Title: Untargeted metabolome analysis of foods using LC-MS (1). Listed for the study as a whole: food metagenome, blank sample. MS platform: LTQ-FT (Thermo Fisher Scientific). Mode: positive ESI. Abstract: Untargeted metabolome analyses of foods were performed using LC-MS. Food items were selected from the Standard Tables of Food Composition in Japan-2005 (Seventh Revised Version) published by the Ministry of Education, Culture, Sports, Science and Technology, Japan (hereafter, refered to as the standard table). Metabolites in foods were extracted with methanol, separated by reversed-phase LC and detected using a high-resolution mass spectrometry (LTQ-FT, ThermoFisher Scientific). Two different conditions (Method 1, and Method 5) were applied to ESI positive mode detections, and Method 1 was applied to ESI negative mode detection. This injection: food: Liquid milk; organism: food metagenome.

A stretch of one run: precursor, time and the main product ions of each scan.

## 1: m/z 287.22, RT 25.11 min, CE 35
270.055|45.1
269.266|100.0
253.105|9.8
245.764|4.8
245.137|9.7
244.212|6.2
230.932|7.2
226.882|13.0
224.976|24.4
223.233|22.0
209.978|27.1
187.089|4.6
182.788|5.8
173.007|5.8
124.984|4.8

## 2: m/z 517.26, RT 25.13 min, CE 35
499.485|9.9
472.379|8.2
371.139|100.0
353.113|5.1
342.691|6.5
260.061|4.9
258.147|3.3
243.115|11.5

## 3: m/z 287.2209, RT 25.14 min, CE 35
270.159|16.1
269.121|100.0
264.286|11.9
258.746|4.4
250.909|16.7
245.796|3.6
226.903|8.6
225.151|5.1
222.943|13.1
217.010|3.8
199.129|3.6
197.098|5.7
184.081|10.0
175.143|9.7
164.921|4.4

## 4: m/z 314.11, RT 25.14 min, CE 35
297.024|3.0
296.260|6.4
278.936|13.6
255.113|3.7
251.049|4.2
248.279|2.7
182.056|100.0
167.906|3.5
136.123|2.5

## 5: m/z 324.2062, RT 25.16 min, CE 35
268.160|100.0
212.100|3.1

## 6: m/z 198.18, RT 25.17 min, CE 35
180.045|100.0
175.167|22.1
170.204|8.9
163.050|64.5
157.061|28.9
156.089|63.5
142.152|24.5
139.130|8.2
135.126|12.3
128.103|33.7
125.075|25.2
121.111|37.0
114.094|24.6
106.932|17.1
100.074|27.6
94.902|59.9
92.985|39.0
80.987|22.0
78.947|7.6

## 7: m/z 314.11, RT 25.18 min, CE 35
297.139|2.4
296.122|15.5
272.990|4.1
248.175|6.5
224.063|2.0
182.041|100.0
135.989|3.6

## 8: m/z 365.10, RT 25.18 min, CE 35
347.228|100.0
335.100|4.3
330.254|4.1
329.183|2.7
324.132|6.4
317.987|5.1
317.012|2.9
306.236|2.9
305.149|98.2
274.970|16.0
266.922|2.1
247.089|4.9
244.980|7.5
203.107|19.8
185.102|6.7
166.146|5.1

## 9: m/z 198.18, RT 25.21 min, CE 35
186.194|35.3
183.932|9.7
180.995|19.9
179.988|100.0
170.810|6.2
170.199|25.2
162.948|72.0
156.959|21.9
156.191|34.8
151.981|4.7
149.810|6.1
139.185|3.7
138.151|6.1
136.962|6.0
136.070|2.8
128.143|5.2
122.948|10.7
121.085|16.3
113.909|14.7
109.092|2.0
100.021|21.9
97.885|4.2
97.054|29.3
94.883|25.5
84.121|7.9
82.927|25.2
80.962|19.4
68.974|16.1

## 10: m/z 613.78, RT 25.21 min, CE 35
596.367|100.0
579.877|69.3
566.526|34.0
516.229|43.2
500.230|56.1
455.029|32.9
409.196|14.6
376.003|21.7

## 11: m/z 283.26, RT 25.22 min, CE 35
266.039|2.4
265.249|100.0
263.251|3.3
248.062|4.4
247.261|32.6
237.192|4.4
191.127|6.9
164.980|9.1
151.010|49.6
133.030|2.0
121.114|12.1
112.856|6.3
108.928|3.8
94.941|4.4

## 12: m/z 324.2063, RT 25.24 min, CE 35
268.160|100.0
212.067|3.2

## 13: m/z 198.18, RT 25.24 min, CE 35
180.842|5.5
180.060|87.7
170.975|4.3
170.077|3.9
163.058|32.1
160.927|21.5
157.078|36.8
153.868|3.4
152.035|20.1
137.928|14.3
136.862|15.0
128.114|12.9
120.968|100.0
110.907|39.6
107.064|45.5
100.031|60.4
96.990|58.2
96.064|35.4
95.101|56.0
93.071|33.5
90.938|15.4
84.964|12.4
83.075|68.3
79.008|31.1
71.963|44.8
68.981|17.4
67.084|7.1

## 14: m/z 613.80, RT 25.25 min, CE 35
577.758|53.7
568.561|100.0
471.276|50.8

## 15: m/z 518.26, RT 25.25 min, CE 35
483.278|4.3
472.488|5.8
428.016|4.1
420.133|5.1
372.100|100.0
371.080|76.8
344.320|2.4
326.376|3.4
259.260|9.3
258.004|2.4
244.098|15.2
242.889|6.6
188.172|3.0

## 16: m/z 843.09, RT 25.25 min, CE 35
744.812|100.0

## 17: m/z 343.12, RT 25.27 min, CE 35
325.709|9.8
324.766|83.1
319.175|100.0
306.964|11.5
297.169|14.3
289.248|13.3
258.185|11.1

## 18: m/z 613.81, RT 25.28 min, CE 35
595.652|100.0
569.557|19.7
559.911|17.3

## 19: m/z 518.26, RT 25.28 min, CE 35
482.537|29.8
444.328|6.9
440.277|7.1
390.197|7.2
387.439|6.5
372.348|100.0
371.358|70.6
344.169|12.3
343.358|58.1
259.305|27.5
243.183|13.6
225.215|8.2

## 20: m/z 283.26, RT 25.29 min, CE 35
274.717|5.0
269.282|2.3
267.849|5.4
265.243|100.0
260.765|5.4
247.242|53.9
241.827|24.6
241.038|10.3
237.218|10.6
227.162|10.9
222.858|6.9
210.835|4.1
208.851|2.2
199.138|2.8
195.010|4.5
184.955|3.9
183.062|2.8
173.223|3.1
165.158|6.1
152.179|3.4
150.958|29.2
148.947|2.7
136.964|10.0
135.011|3.8
123.126|8.5
121.019|7.5
97.025|2.0
83.053|2.0

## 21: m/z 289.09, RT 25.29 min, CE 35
280.079|66.3
276.879|10.6
273.973|19.0
271.087|100.0
261.051|11.8
256.961|7.1
253.018|12.1
247.952|6.1
246.291|4.3
243.108|10.3
227.124|15.5
225.124|16.8
222.948|4.4
221.138|6.0
218.935|5.4
215.020|8.5
211.169|9.6
198.783|3.5
192.894|7.3
192.095|3.1
187.104|4.1
175.167|6.1
161.059|7.5
153.062|7.0
145.175|16.3
126.969|56.7
113.050|4.0
108.993|9.2

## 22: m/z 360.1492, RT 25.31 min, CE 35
342.912|100.0
341.909|20.6
329.231|5.0
324.888|21.9
301.052|11.2
299.985|17.7
298.881|9.0
147.122|3.0

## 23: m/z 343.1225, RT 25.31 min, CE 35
337.019|10.1
333.784|24.2
331.709|67.7
325.819|17.6
325.105|100.0
324.123|11.5
307.209|23.3
298.955|10.4
270.850|13.5
251.177|13.5
235.038|7.7
217.066|16.8
162.877|21.9
111.006|17.3

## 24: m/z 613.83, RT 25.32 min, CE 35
594.566|38.1
593.317|55.1
578.357|42.3
564.106|59.6
535.972|100.0
523.324|43.9
464.108|32.4
413.157|69.9

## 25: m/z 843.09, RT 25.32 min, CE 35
825.630|100.0
806.508|41.6
770.442|41.7
737.487|44.8
424.742|48.5

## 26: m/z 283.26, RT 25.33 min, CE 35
267.162|3.0
265.179|100.0
247.105|29.3
241.264|8.4
240.240|2.7
236.964|4.1
227.166|2.8
213.251|12.5
207.090|2.2
183.186|2.5
176.958|2.7
173.033|2.3
171.122|4.8
167.173|3.0
162.993|7.9
151.051|18.5
140.916|5.2
137.082|2.9
124.880|3.0
122.894|5.4
95.023|2.4

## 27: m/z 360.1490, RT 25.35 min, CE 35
344.909|17.6
344.309|37.6
342.851|100.0
330.333|17.1
324.699|13.0
323.338|21.8
263.844|23.8
262.153|57.5
248.078|35.8
198.101|36.6
179.889|24.0

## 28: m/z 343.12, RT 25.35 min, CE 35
332.002|14.1
325.853|13.3
324.960|100.0
311.055|4.2
307.013|7.8
304.850|4.0
302.104|7.4
295.321|22.1
292.930|9.4
289.042|2.1
285.266|2.7
277.271|2.9
259.772|3.9
259.018|5.8
258.147|3.8
199.072|3.7
181.192|2.1
162.847|11.7
114.968|2.9
108.899|2.6

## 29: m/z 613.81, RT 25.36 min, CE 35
493.985|28.6
212.925|100.0

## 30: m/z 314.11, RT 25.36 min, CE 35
296.918|3.2
295.958|22.4
248.112|5.1
182.024|100.0
136.080|3.7
